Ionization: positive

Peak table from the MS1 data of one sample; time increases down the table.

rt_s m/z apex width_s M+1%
509 102.097 9.6e0 5 -
510 565.272 4.1e0 6 -
511 142.959 9.1e0 5 -
511 157.999 2.1e1 5 -
512 169.987 2.0e1 5 -
512 111.975 1.5e1 4 -
512 144.981 7.1e0 5 -
512 190.974 4.6e0 4 -
513 187.966 9.5e0 3 -
513 147.979 8.1e0 4 -
513 158.005 3.1e1 4 -
514 112.970 1.3e1 6 -
514 260.901 6.7e0 5 -
515 114.963 1.0e1 3 -
515 128.954 4.3e1 5 -
515 131.972 1.1e1 5 -
517 100.506 2.8e1 11 -
517 172.005 2.2e1 5 -
517 241.889 2.5e1 4 -
518 100.014 9.1e0 5 -
518 236.940 1.6e1 6 -
519 102.027 1.2e1 3 -
519 143.030 8.1e0 5 -
519 100.511 2.6e1 5 -
519 139.013 1.3e1 5 -
520 111.977 1.5e1 6 -
520 165.980 1.2e1 5 -
521 141.966 6.7e1 7 -
522 110.522 1.2e1 8 -
522 102.514 7.1e0 4 -
523 303.885 2.6e1 5 -
523 156.969 2.1e1 3 -
523 115.974 1.4e1 5 -
524 172.981 2.5e1 5 -
524 102.004 9.1e0 4 -
524 130.005 1.8e1 5 -
524 112.962 1.1e1 8 -
524 101.044 8.8e0 4 -
525 128.950 4.4e1 4 -
525 147.055 6.1e0 4 -
525 153.986 1.0e1 4 -
525 179.992 7.1e0 4 -
526 156.965 1.7e1 4 -
526 140.993 1.6e1 6 -
527 201.038 5.3e0 5 -
528 171.997 2.9e1 6 -
528 101.072 1.5e1 4 -
528 149.953 1.8e1 4 -
528 112.524 1.1e1 3 -
528 102.041 7.1e0 5 -
528 109.014 4.1e0 3 -
529 303.886 2.1e1 5 -
529 171.154 3.0e0 2 -
530 117.944 7.1e0 5 -
531 146.987 6.1e0 4 -
531 139.990 2.3e1 6 -
533 143.037 8.7e0 5 -
533 184.981 4.7e1 3 -
533 182.983 3.8e1 3 -
534 153.987 1.3e1 5 -
535 102.034 1.5e1 5 -
535 111.521 2.5e1 3 -
535 101.070 1.0e1 6 -
536 113.023 1.8e1 4 -
537 130.007 1.4e1 3 -
537 147.967 9.1e0 4 -
538 171.990 2.7e1 12 -
538 100.014 1.1e1 3 -
539 172.970 1.8e1 5 -
539 110.020 5.8e1 15 -
539 112.517 1.5e1 4 -
539 201.008 1.5e1 3 -
540 128.952 4.4e1 7 -
540 100.509 3.1e1 23 -
540 185.005 2.2e1 4 -
541 115.958 5.8e0 4 -
542 112.527 1.8e1 5 -
542 425.148 2.2e1 3 -
542 487.097 2.2e1 5 -
542 411.162 1.6e1 3 -
543 169.972 1.7e1 4 -
543 121.066 4.2e1 3 -
543 796.333 3.5e1 4 -
544 141.961 6.8e1 17 -
544 105.071 3.7e1 6 -
544 140.994 1.4e1 4 -
545 433.241 3.4e1 4 -
545 128.955 4.6e1 5 -
545 111.522 2.0e1 3 -
545 139.024 1.2e1 5 -
546 154.983 2.7e1 2 -
546 119.059 6.1e0 6 -
547 201.010 2.2e1 6 -
547 369.163 1.8e1 7 -
548 147.055 9.9e0 5 -
548 171.996 2.7e1 11 -
548 111.514 1.7e1 4 -
548 117.964 6.0e0 4 -
549 172.980 2.3e1 5 -
549 140.959 7.1e0 4 -
549 142.969 1.1e1 4 -
550 390.790 5.1e0 5 -
550 110.020 5.2e1 10 -
551 455.192 1.1e1 4 -
551 147.959 7.1e0 9 -
552 113.015 2.3e1 5 -
552 487.093 1.8e1 4 -
552 131.966 8.1e0 3 -
553 489.209 4.1e0 4 -
553 102.091 1.1e1 4 -
553 147.069 9.1e0 4 -
553 445.220 6.1e0 4 -
554 488.288 1.5e1 3 -
554 130.004 1.0e1 7 -
555 113.963 4.6e1 10 -
555 115.956 9.1e0 2 -
555 275.874 6.4e0 3 -
556 128.956 6.0e1 8 -
559 241.888 3.4e1 6 -
559 139.997 1.3e1 3 -
559 143.987 1.2e1 3 -
559 130.970 8.5e1 11 -
559 141.962 6.8e1 7 -
559 112.978 6.1e0 6 -
559 124.947 3.0e0 3 -
560 124.963 6.1e0 6 -
560 117.933 5.5e0 5 -
561 100.507 2.7e1 5 -
561 111.514 1.7e1 3 -
563 110.021 6.2e1 4 -
563 113.968 4.2e1 4 -
563 100.524 8.1e0 6 -
563 163.996 3.0e0 4 -
563 128.959 4.1e1 6 -
563 100.512 3.1e1 7 -
563 119.056 1.1e1 6 -
564 112.516 1.6e1 7 -
564 115.963 1.5e1 4 -
565 110.017 6.7e1 12 -
565 130.015 9.5e0 5 -
565 208.946 7.8e0 3 -
565 139.987 1.6e1 5 -
565 109.016 6.1e0 5 -
566 165.994 1.1e1 3 -
567 113.963 5.7e1 5 -
567 154.986 3.9e1 9 -
567 158.009 2.9e1 4 -
568 113.012 1.7e1 4 -
568 112.963 1.3e1 4 -
568 114.977 1.1e1 5 -
569 182.970 2.4e1 5 -
569 115.959 1.2e1 4 -
569 113.513 5.1e0 8 -
570 101.076 1.1e1 8 -
572 128.953 3.7e1 3 -
573 158.001 2.5e1 6 -
574 139.024 1.2e1 3 -
574 112.966 8.4e0 5 -
574 126.969 8.1e0 3 -
574 153.976 1.5e1 5 -
574 101.512 6.1e0 2 -
575 182.989 2.8e1 5 -
575 102.037 1.1e1 4 -
575 154.982 2.6e1 3 -
576 141.964 7.4e1 8 -
577 172.983 2.3e1 4 -
577 139.989 2.2e1 6 -
578 102.096 7.1e0 5 -
578 130.971 8.8e1 11 -
579 142.957 6.1e0 4 -
579 110.021 6.1e1 8 -
579 171.996 2.6e1 14 -
579 112.970 9.1e0 4 -
580 115.964 1.1e1 4 -
580 101.047 9.0e0 4 -
581 113.962 4.9e1 4 -
582 130.017 1.2e1 6 -
582 169.967 1.2e1 2 -
582 125.974 6.1e0 5 -
582 137.071 5.1e0 4 -
583 129.032 6.1e0 5 -
583 114.981 5.3e0 4 -
583 149.953 1.0e1 3 -
584 141.960 6.4e1 8 -
584 130.970 9.0e1 4 -
584 158.008 2.6e1 4 -
585 126.973 7.1e0 5 -
585 148.965 1.1e1 5 -
585 119.062 3.1e0 3 -
587 128.950 3.6e1 11 -
587 145.952 2.2e1 6 -
587 109.015 5.1e0 6 -
587 413.260 5.1e0 4 -
589 101.056 1.3e1 4 -
589 185.993 8.4e0 4 -
589 210.931 4.1e0 4 -
589 258.883 1.9e1 8 -
590 111.977 1.7e1 4 -
590 127.960 5.1e0 3 -
591 141.962 5.8e1 4 -
591 143.958 2.4e1 4 -
591 171.994 2.1e1 3 -
591 113.014 1.8e1 9 -
591 110.510 8.1e0 4 -
591 117.939 6.1e0 5 -
592 156.976 2.1e1 5 -
593 130.967 6.8e1 5 -
593 153.981 1.7e1 5 -
593 110.514 1.0e1 8 -
593 143.042 6.1e0 6 -
594 184.992 6.2e1 4 -
594 100.509 3.4e1 13 -
594 102.031 1.1e1 7 -
595 157.045 1.1e1 2 -
595 143.037 5.1e0 4 -
595 124.953 4.1e0 3 -
596 141.960 7.0e1 3 -
596 139.985 2.7e1 4 -
596 113.020 2.2e1 7 -
597 112.523 2.3e1 9 -
597 101.072 1.5e1 3 -
597 101.008 5.1e0 3 -
598 109.514 4.9e0 5 -
598 137.958 3.0e0 4 -
599 130.970 8.1e1 11 -
599 115.961 1.3e1 5 -
600 149.955 1.5e1 7 -
600 111.524 3.7e1 9 -
600 114.973 6.1e0 5 -
600 188.992 5.1e0 7 -
601 110.519 1.1e1 7 -
601 129.043 9.1e0 5 -
602 113.006 1.6e1 3 -
602 236.954 1.3e1 5 -
602 100.512 2.9e1 8 -
602 128.965 2.6e1 4 -
602 153.982 1.2e1 6 -
602 143.060 6.7e0 4 -
603 110.016 5.3e1 4 -
603 156.971 2.5e1 3 -
603 145.924 1.0e1 5 -
603 128.947 3.5e1 3 -
604 112.964 9.4e0 6 -
604 184.989 5.2e1 6 -
604 100.003 5.9e0 4 -
605 130.966 6.9e1 6 -
605 110.020 6.2e1 4 -
605 117.938 8.1e0 2 -
606 159.969 2.0e1 4 -
607 126.972 9.1e0 4 -
608 112.520 2.6e1 13 -
608 154.985 2.2e1 7 -
608 158.016 1.5e1 5 -
609 130.004 1.3e1 6 -
610 111.113 4.1e0 3 -
611 130.969 8.2e1 8 -
611 141.963 6.9e1 3 -
611 110.526 9.0e0 2 -
611 109.032 6.1e0 4 -
612 337.240 4.2e1 10 -
612 146.969 6.1e0 5 -
612 113.967 4.4e1 12 -
612 282.898 1.1e1 4 -
612 109.533 4.1e0 4 -
614 127.976 3.0e0 4 -
614 111.521 3.4e1 10 -
614 139.988 2.4e1 3 -
614 165.989 8.1e0 4 -
614 112.112 4.1e0 3 -
615 101.078 1.4e1 4 -
615 157.999 3.2e1 5 -
615 112.514 1.5e1 4 -
616 117.949 6.1e0 5 -
616 110.516 1.3e1 6 -
616 100.010 1.3e1 4 -
617 241.884 3.0e1 4 -
617 110.524 8.1e0 5 -
619 117.960 7.1e0 3 -
620 184.981 5.8e1 5 -
620 224.011 8.1e0 4 -
622 158.005 2.2e1 5 -
622 142.988 9.1e0 3 -
622 114.987 4.1e0 6 -
622 100.511 3.3e1 16 -
623 139.041 8.5e0 6 -
623 519.316 4.1e0 5 -
624 142.976 1.1e1 5 -
625 241.880 3.3e1 5 -
625 282.895 1.0e1 4 -
625 156.963 1.2e1 4 -
625 125.971 1.1e1 5 -
625 113.522 6.1e0 4 -
626 113.966 4.1e1 5 -
626 110.512 1.1e1 3 -
626 153.973 8.7e0 3 -
626 141.960 7.2e1 9 -
626 111.521 3.3e1 4 -
626 182.989 3.3e1 3 -
626 139.994 2.5e1 5 -
626 144.979 9.7e0 3 -
626 148.963 5.1e0 4 -
627 130.969 6.4e1 12 -
627 113.020 2.6e1 3 -
627 157.030 6.1e0 4 -
628 128.954 3.6e1 7 -
628 112.959 1.0e1 4 -
628 117.932 6.5e0 4 -
629 114.977 5.1e0 4 -
630 101.040 6.1e0 7 -
630 171.990 1.4e1 5 -
631 112.514 2.2e1 4 -
631 153.980 1.8e1 4 -
631 270.889 7.1e0 4 -
631 129.026 5.1e0 8 -
631 161.014 3.0e0 4 -
632 110.020 7.1e1 28 -
633 139.022 1.4e1 5 -
633 145.979 7.2e0 4 -
633 143.964 2.7e1 5 -
633 127.974 6.1e0 5 -
633 111.793 3.0e0 5 -
634 111.522 3.3e1 6 -
634 144.981 8.1e0 6 -
634 184.987 6.5e1 3 -
635 143.958 3.3e1 5 -
635 112.517 2.3e1 4 -
635 141.963 6.4e1 10 -
635 101.070 1.7e1 8 -
636 113.967 4.3e1 18 -
636 241.877 3.7e1 2 -
637 145.962 1.7e1 3 -
637 130.006 1.3e1 5 -
637 100.012 9.1e0 11 -
637 143.964 3.7e1 6 -
637 129.039 6.1e0 5 -
638 139.985 2.7e1 4 -
639 156.967 2.3e1 5 -
640 184.984 6.8e1 5 -
641 111.523 3.4e1 6 -
642 130.968 5.8e1 8 -
642 153.988 1.6e1 4 -
642 117.951 1.2e1 4 -
642 101.081 1.4e1 5 -
644 110.518 1.3e1 4 -
644 160.990 9.1e0 3 -
645 114.975 1.0e1 4 -
645 144.984 9.1e0 4 -
646 236.951 9.1e0 4 -
646 139.037 7.1e0 4 -
647 101.518 8.1e0 5 -
647 172.978 1.7e1 5 -
647 129.033 5.1e0 4 -
648 140.987 2.3e1 8 -
648 128.947 2.0e1 5 -
649 101.065 2.0e1 7 -
651 113.014 2.4e1 7 -
651 149.969 8.3e0 4 -
651 102.092 6.1e0 3 -
652 141.960 7.2e1 8 -
652 142.979 1.5e1 3 -
653 200.001 1.1e1 6 -
653 102.503 6.1e0 5 -
655 139.987 2.8e1 4 -
655 171.983 1.0e1 5 -
655 519.326 7.1e0 3 -
655 157.033 8.1e0 7 -
656 113.962 3.5e1 5 -
656 159.966 1.9e1 4 -
657 110.514 1.5e1 6 -
658 241.878 3.0e1 6 -
658 140.991 2.7e1 4 -
658 242.878 1.0e1 5 -
659 184.988 6.9e1 3 -
660 112.523 2.8e1 4 -
660 102.035 1.2e1 13 -
660 126.953 4.1e0 5 -
660 140.952 8.7e0 3 -
661 113.018 2.9e1 4 -
661 130.013 1.5e1 6 -
661 110.520 7.7e0 3 -
661 100.512 3.3e1 4 -
662 159.962 1.9e1 5 -
663 100.016 1.3e1 5 -
663 128.951 2.7e1 7 -
664 110.019 7.6e1 31 -
664 101.073 1.8e1 9 -
664 147.968 1.2e1 4 -
664 185.997 5.6e0 4 -
666 102.083 5.1e0 5 -
666 113.013 1.9e1 4 -
667 100.509 3.5e1 4 -
667 128.949 2.5e1 4 -
667 303.883 1.9e1 4 -
667 159.971 2.3e1 6 -
667 130.004 1.0e1 3 -
667 199.976 5.8e0 4 -
668 111.977 1.1e1 4 -
668 109.516 5.1e0 5 -
668 101.004 3.0e0 4 -
669 181.993 5.1e0 4 -
